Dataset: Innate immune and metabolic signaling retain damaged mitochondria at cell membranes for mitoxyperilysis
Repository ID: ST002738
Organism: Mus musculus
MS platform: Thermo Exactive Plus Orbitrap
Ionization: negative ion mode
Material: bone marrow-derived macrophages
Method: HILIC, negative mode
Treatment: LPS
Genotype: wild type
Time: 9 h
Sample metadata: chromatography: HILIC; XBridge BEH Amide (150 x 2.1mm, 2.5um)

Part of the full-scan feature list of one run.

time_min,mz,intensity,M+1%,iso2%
0.17,135.9452,3.0e5,-,-
0.17,137.9405,8.5e4,-,-
0.22,134.8947,1.4e5,-,-
0.22,201.9061,4.8e4,-,-
0.22,136.8916,4.0e4,-,-
0.26,114.9363,4.6e5,-,-
0.26,161.9137,7.4e4,-,-
0.59,195.8110,9.1e5,-,-
0.59,232.9754,8.9e5,-,-
0.59,199.8050,5.5e5,-,-
0.59,187.8611,4.2e5,-,-
0.59,132.8679,2.2e5,-,-
0.59,134.8650,9.8e4,-,-
0.59,83.0248,5.2e4,-,-
1.23,197.8079,4.5e4,-,-
1.44,197.8080,2.4e5,-,-
1.44,195.8109,1.7e5,-,-
1.44,199.8050,1.0e5,-,-
1.99,146.9660,7.6e5,-,-
2.03,121.9440,4.7e4,-,-
2.07,162.8393,7.0e5,-,-
2.07,199.8052,5.3e5,-,-
2.11,411.0876,6.7e5,24,3
2.11,161.0245,4.0e5,-,-
2.11,299.9425,8.7e4,-,-
2.11,79.9567,7.7e4,-,-
2.11,248.9731,5.2e4,-,-
2.11,677.4372,4.8e4,-,-
2.15,105.9894,6.0e5,-,-
2.15,98.9491,2.9e5,-,-
2.15,280.9523,1.7e5,-,-
2.15,557.1614,9.6e4,36,-
2.15,100.9461,8.0e4,-,-
2.15,243.9679,4.2e4,-,-
2.20,489.2773,5.8e5,30,-
2.20,435.9576,3.3e5,-,-
2.20,230.9967,1.4e5,-,-
2.20,239.0672,7.2e4,-,-
2.24,203.0021,9.2e5,-,-
2.24,201.0228,7.3e5,8,-
2.24,321.2105,4.2e5,13,-
2.24,215.0384,3.6e5,7,-
2.24,349.2418,2.5e5,15,-
2.24,335.2261,1.8e5,-,-
2.24,248.9895,1.7e5,10,7
2.24,107.0501,1.4e5,-,-
2.24,146.9875,1.2e5,-,-
2.24,337.2054,1.0e5,-,-
2.24,307.1947,9.3e4,-,-
2.24,188.0067,8.5e4,-,-
2.24,347.2262,8.0e4,-,-
2.24,214.0721,7.8e4,-,-
2.24,377.2730,7.7e4,-,-
2.24,199.0071,7.2e4,-,-
2.24,191.1078,5.1e4,-,-
2.24,232.9946,4.8e4,-,-
2.24,363.2573,4.3e4,-,-
2.24,257.0487,4.2e4,-,-
2.28,281.0594,6.3e5,23,-
2.28,309.1741,3.8e5,17,-
2.28,279.1634,2.8e5,-,-
2.28,370.0755,1.9e5,15,-
2.28,79.9568,1.3e5,-,-
2.28,227.9972,1.3e5,-,-
2.28,217.0174,8.8e4,-,-
2.28,197.0203,7.6e4,-,-
2.28,269.1393,6.3e4,-,-
2.28,112.9881,6.1e4,-,-
2.28,197.0311,5.4e4,-,-
2.28,282.0571,5.1e4,28,-
2.28,381.2317,5.0e4,-,-
2.28,93.0344,4.7e4,-,-
2.28,60.0167,4.3e4,-,-
2.28,423.2785,4.2e4,-,-
2.28,369.0438,4.2e4,-,-
2.28,395.2473,4.1e4,-,-
2.32,212.9793,1.0e6,4,-
2.32,337.0540,3.3e5,19,3
2.32,272.1191,2.2e5,20,-
2.32,287.1426,1.8e5,27,-
2.32,237.1164,7.4e4,-,-
2.32,365.1641,6.4e4,-,-
2.32,463.2888,5.6e4,-,-
2.36,201.8020,5.3e5,-,-
2.36,132.8679,3.6e5,-,-
2.36,92.9279,3.1e5,-,-
2.36,155.8742,2.4e5,-,-
2.36,134.8650,1.8e5,-,-
2.36,219.8551,1.6e5,-,-
2.36,94.9250,1.5e5,-,-
2.36,134.8947,1.3e5,-,-
2.36,83.0249,1.3e5,-,-
2.36,252.0732,8.3e4,-,-
2.36,146.9084,7.8e4,-,-
2.36,134.8661,5.7e4,-,-
2.36,140.0354,5.6e4,-,-
2.36,157.8724,4.3e4,-,-
2.40,183.0048,5.7e5,5,-
2.40,213.9639,5.3e5,5,7
2.40,118.9926,4.9e5,-,-
